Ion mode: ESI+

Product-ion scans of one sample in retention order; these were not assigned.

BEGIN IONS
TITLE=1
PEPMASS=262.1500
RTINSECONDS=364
246.1202 100
262.1508 32
247.1252 28
232.1031 16
203.1346 15
187.1040 14
186.0969 12
188.1119 6
202.1293 6
248.1288 6
172.0817 5
206.0884 5
146.1020 4
145.0721 4
147.0711 3
106.0756 3
173.0921 3
200.1115 3
133.9166 3
73.0523 3
131.0730 3
205.0772 3
END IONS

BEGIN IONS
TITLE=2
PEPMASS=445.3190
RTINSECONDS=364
105.0738 100
131.0908 96
145.1065 85
91.0573 77
93.0726 67
143.0906 64
119.0902 55
169.1058 53
133.1058 50
81.0739 49
171.1227 48
157.1069 48
181.1066 47
185.1355 44
107.0887 42
95.0890 42
155.0906 42
183.1223 41
209.1408 38
195.1219 37
84.0842 34
129.0733 33
END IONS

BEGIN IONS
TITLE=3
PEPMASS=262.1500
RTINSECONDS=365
246.1195 100
247.1268 47
262.1512 27
187.1053 18
232.1047 14
203.1344 12
186.0985 10
202.1344 5
205.0852 4
206.0851 4
146.1028 3
172.0836 3
188.1115 3
248.1303 3
202.1181 3
173.0834 3
233.1067 3
146.0683 2
END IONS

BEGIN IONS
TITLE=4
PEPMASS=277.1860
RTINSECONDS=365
235.1751 100
179.1118 87
133.9177 28
149.9120 27
236.1810 16
132.9080 15
131.0914 14
123.0475 13
219.1472 12
150.9179 11
217.1620 11
189.1344 10
180.1159 10
147.0848 8
163.0842 7
151.9245 7
198.0670 7
91.0599 7
167.9236 7
95.0535 5
177.9299 5
145.1047 4
END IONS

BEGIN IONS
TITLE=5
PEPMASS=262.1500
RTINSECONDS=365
246.1190 100
247.1252 28
262.1516 22
203.1358 17
187.1037 15
232.1013 15
186.0965 12
188.1107 6
206.0916 5
173.0835 4
146.1033 4
248.1265 4
145.0679 3
146.0656 3
202.1327 2
172.0795 2
233.1100 2
130.0707 2
146.0811 2
205.0772 2
END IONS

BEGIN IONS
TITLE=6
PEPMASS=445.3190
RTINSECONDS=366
105.0743 100
91.0590 80
119.0894 79
145.1063 74
195.1222 56
143.0888 55
131.0895 53
93.0738 53
169.1056 52
155.0896 46
95.0899 44
159.1230 42
129.0731 41
157.1072 41
117.0742 38
107.0905 37
171.1221 36
185.1373 36
84.0839 35
181.1061 34
209.1384 32
81.0756 32
END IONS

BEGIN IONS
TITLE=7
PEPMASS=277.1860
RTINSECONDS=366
179.1119 100
235.1764 70
132.9064 42
149.9105 38
133.9164 29
105.0724 15
150.9180 14
180.1149 13
151.9264 13
128.0667 12
217.1684 12
236.1806 11
167.9212 10
123.0519 10
177.9027 10
163.0796 9
168.1001 8
173.0570 7
129.0704 6
91.0576 6
195.9189 5
168.9228 5
END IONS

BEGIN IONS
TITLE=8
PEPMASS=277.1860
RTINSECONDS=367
179.1122 100
133.9160 74
235.1744 52
149.9104 47
132.9086 35
219.1425 29
150.9203 28
151.9302 25
123.0457 19
167.9220 19
91.0570 13
217.1611 12
136.8986 10
128.0668 10
201.0519 10
236.1195 9
134.8941 9
198.9294 9
216.0874 9
170.0390 8
141.0750 8
195.9161 8
END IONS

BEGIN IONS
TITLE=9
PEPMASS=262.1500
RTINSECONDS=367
246.1184 100
262.1511 44
247.1265 39
203.1345 26
187.1054 23
232.1059 18
186.0973 16
146.1011 10
248.1291 9
133.9152 7
160.1154 6
205.0774 6
188.1106 5
160.0849 5
130.0686 5
206.0905 4
233.1325 4
145.0727 4
209.1379 4
173.0863 3
204.1339 3
128.0663 3
END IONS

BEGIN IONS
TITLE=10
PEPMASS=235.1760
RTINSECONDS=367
134.8981 100
107.0871 86
138.9636 72
136.8963 71
118.9245 58
167.0878 54
141.0780 52
130.9172 49
133.9134 49
154.9867 49
181.1054 48
154.9124 43
116.9179 42
97.9899 40
195.1228 40
152.9056 37
135.1111 32
219.1228 31
145.0853 30
190.0573 30
147.0712 29
191.0831 29
END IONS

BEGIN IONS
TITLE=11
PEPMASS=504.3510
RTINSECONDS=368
137.0726 100
504.3511 95
86.0963 29
389.7975 23
67.0521 14
326.8086 13
334.0237 13
362.2758 11
394.0861 10
391.0834 9
192.0745 8
197.1388 7
290.2265 7
84.0479 7
380.3529 7
283.1487 7
105.0719 6
277.9972 6
213.0888 6
151.1145 6
242.1440 5
487.1441 5
END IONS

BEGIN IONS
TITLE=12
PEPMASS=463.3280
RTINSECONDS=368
105.0747 100
131.0903 86
91.0574 80
133.1072 79
145.1055 75
185.1405 72
181.1058 70
95.0897 69
129.0719 61
223.1519 58
157.1075 58
119.0888 52
143.0880 52
171.1217 49
169.1054 45
197.1398 41
117.0733 41
183.1201 40
159.1232 39
155.0912 38
263.1844 37
182.1166 34
END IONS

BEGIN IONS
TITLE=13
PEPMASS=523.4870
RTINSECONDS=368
115.0911 100
84.0478 32
95.0884 8
265.2746 8
345.1381 7
82.0391 7
400.2540 7
385.1815 6
169.0282 6
181.0975 6
323.1219 5
91.0576 5
109.0700 5
158.0982 5
410.7848 5
141.1015 4
96.0921 4
226.1250 4
282.0656 4
425.7305 4
438.1947 4
81.0760 4
END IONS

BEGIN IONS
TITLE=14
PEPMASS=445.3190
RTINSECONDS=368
105.0743 100
145.1061 89
93.0738 64
133.1058 59
131.0898 59
91.0583 56
143.0905 51
117.0733 50
119.0889 47
155.0891 45
95.0904 44
107.0886 42
183.1225 38
171.1225 37
169.1072 36
157.1079 31
129.0735 30
197.1382 29
81.0725 29
159.1200 26
79.0583 25
209.1421 25
END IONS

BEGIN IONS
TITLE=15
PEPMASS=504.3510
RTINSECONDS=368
504.3486 100
137.0730 58
486.3409 15
154.1286 13
251.1762 10
203.1590 9
136.1033 7
391.2615 7
410.2793 7
329.2119 7
248.0944 7
361.1576 7
95.0881 5
119.0851 5
429.8687 5
294.1205 5
292.9759 5
293.9776 5
188.1569 5
107.0953 4
138.0841 4
146.1123 4
END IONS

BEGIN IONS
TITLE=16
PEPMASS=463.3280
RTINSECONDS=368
145.1064 100
119.0889 78
105.0745 74
143.0909 74
183.1222 70
133.1053 59
93.0730 52
173.1362 51
185.1398 47
107.0909 46
171.1220 41
131.0907 40
91.0594 40
169.1067 39
157.1079 38
197.1380 37
159.1205 36
117.0750 35
196.1290 29
95.0918 28
79.0579 27
121.1025 26
END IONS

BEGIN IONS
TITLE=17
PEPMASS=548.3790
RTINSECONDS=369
548.3829 100
137.0739 28
308.1312 14
406.2845 9
290.1200 8
435.2956 6
434.2948 5
485.2127 4
105.0745 4
95.0905 4
138.0775 3
531.3853 3
249.0961 3
309.1261 3
532.2712 2
151.0914 2
91.0611 2
513.3669 2
248.1007 2
184.0126 2
266.1173 2
530.3721 2
END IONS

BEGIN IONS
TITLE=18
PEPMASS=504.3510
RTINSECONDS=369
137.0753 100
504.3541 91
403.1316 26
121.0703 19
107.0903 15
410.2627 15
390.2849 13
460.3293 11
173.1245 9
329.1069 9
146.0953 8
195.1338 8
209.1344 8
91.0630 8
94.0447 8
124.0865 8
163.1275 8
389.7949 8
345.7993 7
249.0901 7
385.1800 7
486.3470 7
END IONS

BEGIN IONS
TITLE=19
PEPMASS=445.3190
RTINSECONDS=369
105.0733 100
93.0738 83
145.1060 76
119.0906 68
131.0915 66
91.0577 61
133.1052 60
95.0896 56
157.1067 52
155.0909 49
107.0895 47
183.1227 47
159.1235 44
169.1072 44
143.0913 43
195.1224 38
81.0736 37
117.0756 37
171.1209 36
197.1390 33
129.0739 30
147.1218 30
END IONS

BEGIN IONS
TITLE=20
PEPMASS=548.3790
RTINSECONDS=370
548.3812 100
137.0736 36
308.1309 16
290.1159 7
406.3045 6
279.2115 6
368.1013 3
171.1214 3
117.0749 2
266.1336 2
181.1378 2
512.3552 2
193.1024 2
301.1861 2
201.1299 1
147.0666 1
224.1686 1
272.1620 1
327.1091 1
266.1130 1
407.3013 1
530.3866 1
END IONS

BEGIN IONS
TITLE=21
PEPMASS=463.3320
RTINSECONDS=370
91.0580 100
183.1237 89
93.0731 80
105.0742 74
145.1046 74
197.1378 72
95.0898 68
119.0900 68
159.1236 68
169.1085 61
185.1384 57
133.1072 56
211.1532 51
117.0731 50
171.1207 48
199.1541 48
155.0917 47
157.1067 47
107.0904 45
131.0898 40
129.0724 39
158.1158 36
END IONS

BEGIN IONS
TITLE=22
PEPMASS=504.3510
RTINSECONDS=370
504.3498 100
137.0730 68
143.0817 19
119.0907 19
346.2698 13
299.1785 12
157.1071 11
138.0933 8
77.0396 8
254.8875 8
390.2977 8
86.0644 8
312.8156 8
365.2762 7
204.1637 7
261.1737 7
109.1015 7
171.0859 7
209.1818 7
213.0854 7
409.8157 7
97.0809 7
END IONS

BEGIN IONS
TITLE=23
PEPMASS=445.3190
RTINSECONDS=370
145.1063 100
131.0907 46
169.1068 42
181.1053 42
183.1215 41
143.0909 40
159.1214 39
185.1375 38
195.1232 38
129.0728 37
197.1386 37
171.1235 36
119.0906 35
133.1060 34
155.0905 32
147.1224 26
223.1518 24
141.0731 22
209.1376 22
128.0663 20
157.1076 20
173.1369 19
END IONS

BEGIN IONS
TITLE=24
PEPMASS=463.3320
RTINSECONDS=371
119.0897 100
145.1061 94
105.0747 93
131.0888 89
143.0905 61
95.0887 60
171.1220 60
129.0730 59
155.0900 58
93.0726 51
157.1068 48
121.1042 46
117.0757 40
183.1226 39
159.1214 35
185.1395 34
109.1041 33
195.1210 32
91.0589 32
169.1048 32
197.1394 30
207.1239 29
END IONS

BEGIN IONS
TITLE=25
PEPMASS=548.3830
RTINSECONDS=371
548.3781 100
137.0744 35
266.1204 8
308.1338 6
434.2755 6
147.0620 5
290.1078 4
406.3057 4
266.9766 4
132.0450 3
309.1332 3
108.0862 3
133.1203 3
505.1554 3
118.0710 3
530.3751 3
308.1207 3
135.1250 3
253.2408 3
332.1918 3
429.7412 2
542.2381 2
END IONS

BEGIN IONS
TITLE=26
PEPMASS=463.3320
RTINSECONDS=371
145.1074 100
105.0739 77
131.0906 58
119.0892 57
93.0709 53
143.0911 53
169.1059 49
91.0573 49
183.1215 44
185.1385 41
95.0898 39
171.1215 38
117.0724 37
159.1217 35
195.1218 34
133.1067 33
157.1072 33
197.1365 27
155.0890 27
107.0908 26
225.1701 25
129.0725 21
END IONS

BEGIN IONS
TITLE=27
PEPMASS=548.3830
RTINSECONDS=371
548.3799 100
137.0728 24
308.1323 12
434.3005 8
248.1094 7
518.2012 6
266.1208 5
299.2624 5
353.8233 4
407.3206 4
290.1134 4
452.2424 4
184.1215 4
218.0960 4
169.1852 4
95.0877 3
136.0821 3
443.7510 3
400.0917 3
435.2947 3
86.1040 3
145.1022 3
END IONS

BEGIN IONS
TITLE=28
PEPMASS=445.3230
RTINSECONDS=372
145.1065 100
105.0738 81
119.0888 73
93.0738 65
131.0888 59
107.0894 58
133.1067 58
91.0589 57
143.0913 55
197.1377 49
147.1211 43
171.1224 42
95.0881 42
159.1225 41
209.1396 41
84.0846 41
195.1234 38
183.1256 35
129.0732 33
199.1554 32
109.1053 28
157.1066 27
END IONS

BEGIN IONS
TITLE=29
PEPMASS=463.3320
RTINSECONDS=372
105.0739 100
95.0898 94
145.1042 91
93.0735 89
91.0568 75
157.1052 64
159.1227 62
129.0734 61
107.0896 60
121.1050 57
185.1342 57
133.1059 47
143.0890 47
183.1232 47
119.0898 47
181.1065 46
197.1404 45
169.1053 43
135.1221 43
131.0882 41
168.0937 40
171.1228 39
END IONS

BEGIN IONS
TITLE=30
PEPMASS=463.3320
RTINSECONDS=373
183.1223 100
105.0743 99
145.1050 92
171.1211 78
131.0891 77
107.0885 74
91.0588 72
169.1082 67
93.0744 67
119.0894 62
211.1512 60
95.0889 59
159.1227 54
133.1056 50
143.0921 48
185.1372 44
147.1230 39
157.1073 37
117.0732 36
206.1187 32
209.1380 29
121.1041 28
END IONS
